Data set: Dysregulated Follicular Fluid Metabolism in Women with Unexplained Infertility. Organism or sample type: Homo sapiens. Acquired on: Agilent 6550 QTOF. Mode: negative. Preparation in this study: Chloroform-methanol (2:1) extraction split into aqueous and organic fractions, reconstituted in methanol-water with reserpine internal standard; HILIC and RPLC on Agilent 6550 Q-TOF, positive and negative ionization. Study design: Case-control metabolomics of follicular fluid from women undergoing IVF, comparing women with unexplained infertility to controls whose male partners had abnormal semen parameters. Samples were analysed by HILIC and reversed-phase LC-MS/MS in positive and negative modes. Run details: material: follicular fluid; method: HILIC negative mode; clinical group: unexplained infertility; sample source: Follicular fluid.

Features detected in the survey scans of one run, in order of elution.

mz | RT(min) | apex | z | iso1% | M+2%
766.034 | 6.01 | 9.6e2 | - | - | -
942.052 | 6.01 | 9.0e2 | - | - | -
657.018 | 6.01 | 7.9e2 | - | - | -
469.129 | 6.09 | 3.9e3 | - | - | -
327.102 | 6.09 | 2.5e3 | - | - | -
317.060 | 6.09 | 2.4e3 | - | - | -
285.038 | 6.09 | 2.3e3 | - | - | -
541.163 | 6.09 | 2.1e3 | - | - | -
983.050 | 6.09 | 1.6e3 | - | - | -
637.184 | 6.09 | 1.6e3 | - | - | -
979.049 | 6.09 | 1.6e3 | - | - | -
969.049 | 6.09 | 1.5e3 | - | - | -
981.046 | 6.09 | 1.4e3 | 1 | 69 | -
963.048 | 6.09 | 1.4e3 | - | - | -
971.052 | 6.09 | 1.4e3 | - | - | -
913.048 | 6.09 | 1.4e3 | - | - | -
973.043 | 6.09 | 1.3e3 | - | - | -
987.049 | 6.09 | 1.3e3 | - | - | -
975.052 | 6.09 | 1.3e3 | - | - | -
349.072 | 6.09 | 1.3e3 | - | - | -
887.043 | 6.09 | 1.3e3 | - | - | -
147.041 | 6.09 | 1.3e3 | - | - | -
874.034 | 6.09 | 1.3e3 | - | - | -
803.026 | 6.09 | 1.2e3 | - | - | -
961.044 | 6.09 | 1.2e3 | 1 | 96 | -
912.046 | 6.09 | 1.2e3 | - | - | -
780.039 | 6.09 | 1.1e3 | - | - | -
990.050 | 6.09 | 1.1e3 | - | - | -
855.042 | 6.09 | 1.1e3 | - | - | -
787.038 | 6.09 | 1.1e3 | - | - | -
856.040 | 6.09 | 1.1e3 | - | - | -
840.046 | 6.09 | 1.1e3 | - | - | -
924.048 | 6.09 | 1.1e3 | - | - | -
826.043 | 6.09 | 1.0e3 | - | - | -
675.029 | 6.09 | 1.0e3 | - | - | -
743.033 | 6.09 | 1.0e3 | - | - | -
751.033 | 6.09 | 1.0e3 | - | - | -
819.038 | 6.09 | 1.0e3 | - | - | -
960.046 | 6.09 | 9.9e2 | - | - | -
892.037 | 6.09 | 9.8e2 | - | - | -
865.021 | 6.09 | 9.7e2 | - | - | -
810.041 | 6.09 | 9.4e2 | - | - | -
782.037 | 6.09 | 9.4e2 | - | - | -
739.037 | 6.09 | 9.3e2 | - | - | -
667.027 | 6.09 | 8.9e2 | - | - | -
309.080 | 6.16 | 2.6e3 | - | - | -
233.040 | 6.16 | 2.2e3 | - | - | -
579.162 | 6.16 | 1.8e3 | - | - | -
261.002 | 6.16 | 1.6e3 | - | - | -
904.042 | 6.16 | 1.5e3 | 1 | 83 | -
943.039 | 6.16 | 1.5e3 | 1 | 79 | 102
991.048 | 6.16 | 1.3e3 | - | - | -
935.045 | 6.16 | 1.3e3 | 1 | 75 | -
908.049 | 6.16 | 1.3e3 | - | - | -
957.037 | 6.16 | 1.3e3 | 1 | 76 | -
947.051 | 6.16 | 1.2e3 | - | - | -
775.034 | 6.16 | 1.2e3 | - | - | -
875.049 | 6.16 | 1.2e3 | - | - | -
885.043 | 6.16 | 1.2e3 | - | - | -
896.043 | 6.16 | 1.1e3 | - | - | -
689.028 | 6.16 | 1.0e3 | - | - | -
797.027 | 6.16 | 1.0e3 | - | - | -
786.035 | 6.16 | 1.0e3 | - | - | -
870.046 | 6.16 | 1.0e3 | - | - | -
831.035 | 6.16 | 1.0e3 | - | - | -
946.048 | 6.16 | 9.9e2 | - | - | -
713.030 | 6.16 | 9.6e2 | - | - | -
828.039 | 6.16 | 9.4e2 | - | - | -
750.029 | 6.16 | 9.0e2 | - | - | -
251.053 | 6.25 | 3.5e3 | - | - | -
229.104 | 6.25 | 3.5e3 | - | - | -
441.191 | 6.25 | 3.4e3 | - | - | -
174.038 | 6.25 | 1.6e3 | - | - | -
879.037 | 6.25 | 1.5e3 | 1 | 68 | 77
929.047 | 6.25 | 1.5e3 | 1 | 88 | 85
115.037 | 6.25 | 1.5e3 | - | - | -
915.040 | 6.25 | 1.3e3 | - | - | -
893.042 | 6.25 | 1.3e3 | 1 | 85 | -
818.043 | 6.25 | 1.1e3 | - | - | -
860.038 | 6.25 | 1.1e3 | - | - | -
851.036 | 6.25 | 1.1e3 | - | - | -
587.169 | 6.31 | 2.4e3 | - | - | -
388.125 | 6.31 | 9.2e2 | - | - | -
440.141 | 6.41 | 4.5e3 | - | - | -
153.019 | 6.41 | 4.2e3 | - | - | -
471.146 | 6.41 | 2.8e3 | - | - | -
295.062 | 6.41 | 2.4e3 | - | - | -
325.074 | 6.41 | 1.9e3 | - | - | -
457.130 | 6.41 | 1.4e3 | - | - | -
385.098 | 6.41 | 1.4e3 | - | - | -
395.074 | 6.48 | 2.9e3 | - | - | -
339.194 | 6.48 | 1.7e3 | - | - | -
547.173 | 6.48 | 1.6e3 | - | - | -
210.041 | 6.48 | 1.5e3 | - | - | -
287.040 | 6.56 | 4.1e3 | - | - | -
735.220 | 6.56 | 3.2e3 | - | - | -
411.090 | 6.56 | 2.9e3 | - | - | -
429.137 | 6.56 | 2.7e3 | - | - | -
360.100 | 6.56 | 1.7e3 | - | - | -
158.079 | 6.56 | 1.6e3 | - | - | -
